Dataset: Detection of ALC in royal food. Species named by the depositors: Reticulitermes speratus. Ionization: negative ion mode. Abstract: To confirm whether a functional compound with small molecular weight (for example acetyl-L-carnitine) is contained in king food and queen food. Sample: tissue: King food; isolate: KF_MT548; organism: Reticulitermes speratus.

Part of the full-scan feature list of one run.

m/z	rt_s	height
171.102	10	9.1e4
138.019	10	9.0e4
542.954	10	8.8e4
344.939	10	8.8e4
323.151	10	8.7e4
309.978	10	8.5e4
187.022	10	8.5e4
437.242	10	8.5e4
160.029	10	8.2e4
309.172	10	8.2e4
188.911	10	8.2e4
128.959	10	8.0e4
311.903	10	7.9e4
216.049	10	7.8e4
159.065	10	7.7e4
221.082	10	7.6e4
368.890	10	7.5e4
166.924	10	7.4e4
195.139	10	7.1e4
136.861	10	7.1e4
191.946	10	7.0e4
240.946	10	7.0e4
324.071	10	6.4e4
271.104	10	6.4e4
186.113	10	5.8e4
293.892	10	5.4e4
155.946	10	5.3e4
257.104	10	5.3e4
227.129	10	5.1e4
185.081	10	5.0e4
180.917	10	4.9e4
296.942	10	4.9e4
398.928	10	4.9e4
169.086	10	4.8e4
198.940	10	4.8e4
197.082	10	4.8e4
136.871	10	4.7e4
241.145	10	4.7e4
132.029	10	4.7e4
159.102	10	4.5e4
343.141	10	4.4e4
410.936	10	4.3e4
404.106	10	4.1e4
134.874	10	3.8e4
251.017	10	3.8e4
178.864	10	3.5e4
180.861	10	3.5e4
325.166	10	3.4e4
248.961	11	9.3e5
132.867	11	7.4e5
186.045	11	5.0e5
134.864	11	4.9e5
354.958	11	4.2e5
134.865	11	3.2e5
351.107	11	3.2e5
239.129	11	2.4e5
218.963	11	2.4e5
136.862	11	2.2e5
151.112	11	2.0e5
178.920	11	1.9e5
376.949	11	1.8e5
262.990	11	1.7e5
188.045	11	1.5e5
451.004	11	1.3e5
308.961	11	1.2e5
352.988	11	1.1e5
170.943	11	1.1e5
499.129	11	1.1e5
400.910	11	1.1e5
177.038	11	1.0e5
228.966	11	9.4e4
276.941	11	9.3e4
228.161	11	9.2e4
183.066	11	8.9e4
186.922	11	8.3e4
476.945	11	8.1e4
214.145	11	8.0e4
375.068	11	7.9e4
105.016	11	7.7e4
132.034	11	7.5e4
438.919	11	7.2e4
368.951	11	6.7e4
156.999	11	6.7e4
129.018	11	6.6e4
119.034	11	6.5e4
379.084	11	6.3e4
333.939	11	6.0e4
206.988	11	6.0e4
284.115	11	5.9e4
614.347	11	5.5e4
127.075	11	5.3e4
670.936	11	5.1e4
332.973	11	4.5e4
173.045	11	4.0e4
302.986	11	3.5e4
101.023	11	3.1e4
455.103	13	2.7e5
292.892	13	2.2e5
421.255	13	2.2e5
324.925	13	2.0e5
188.056	13	1.3e5
232.976	13	1.3e5
317.050	13	1.2e5
186.973	13	1.1e5
205.996	13	1.0e5
392.913	13	1.0e5
300.963	13	8.4e4
295.005	13	7.5e4
462.880	13	7.0e4
246.941	13	6.6e4
149.003	13	5.6e4
138.859	13	5.4e4
400.960	13	5.3e4
152.953	13	5.2e4
157.086	13	5.0e4
366.911	13	4.8e4
375.249	13	4.6e4
178.948	13	4.5e4
161.003	13	3.2e4
188.949	15	4.1e5
394.892	15	1.9e5
256.937	15	1.6e5
144.958	15	1.4e5
326.904	15	1.3e5
258.916	15	1.3e5
273.024	15	1.3e5
447.136	15	9.1e4
302.943	15	5.3e4
299.920	15	5.2e4
371.149	15	4.2e4
304.915	15	3.9e4
222.985	16	8.5e5
194.989	16	2.7e5
148.983	16	1.1e5
133.013	16	8.4e4
193.993	16	8.0e4
229.953	16	6.7e4
233.947	16	6.6e4
388.875	16	5.0e4
318.908	16	4.7e4
280.942	16	3.9e4
346.891	16	3.7e4
266.953	16	3.2e4
256.979	16	3.2e4
190.949	16	3.1e4
154.932	16	3.0e4
350.924	18	6.3e4
178.973	18	3.0e4
102.948	20	1.7e5
334.881	20	5.0e4
350.875	20	2.1e4
524.981	20	1.3e4
195.989	20	1.1e4
379.878	22	4.7e4
206.967	22	2.3e4
182.977	23	9.4e3
500.786	25	1.7e4
396.868	25	1.2e4
521.216	25	1.1e4
361.890	25	1.0e4
243.067	25	1.0e4
189.931	27	1.1e5
556.721	27	1.1e4
476.819	27	9.0e3
181.014	27	8.6e3
355.850	28	1.8e4
152.904	28	1.3e4
480.810	28	1.1e4
553.724	28	1.0e4
162.893	28	8.6e3
113.060	28	7.6e3
224.921	28	7.6e3
148.938	30	1.7e4
206.921	30	1.2e4
361.012	30	9.9e3
384.888	30	7.9e3
292.959	30	7.0e3
206.038	32	1.8e5
166.014	32	1.1e4
220.988	32	1.0e4
403.889	32	8.0e3
173.008	33	1.4e5
150.934	33	1.1e4
215.092	33	7.6e3
349.904	35	1.1e4
249.150	35	1.1e4
525.809	35	1.0e4
326.909	35	8.3e3
178.973	37	2.4e4
394.902	37	1.4e4
586.760	37	1.4e4
187.061	37	1.1e4
161.883	37	1.1e4
146.024	37	9.7e3
464.998	37	9.6e3
230.923	37	9.2e3
212.999	38	9.6e3
207.042	38	6.8e3
388.913	40	1.1e4
361.891	40	1.1e4
102.932	40	9.5e3
422.839	40	7.0e3
324.881	42	1.2e4
327.831	42	1.2e4
257.955	42	1.0e4
351.855	42	8.1e3
254.000	42	7.6e3
500.786	44	1.2e4
303.964	44	1.0e4
175.060	44	6.6e3
196.943	45	7.5e3
291.884	45	5.9e3
117.927	49	7.9e3
253.145	50	1.0e4
552.726	50	9.7e3
421.838	50	9.5e3
343.821	52	1.2e4
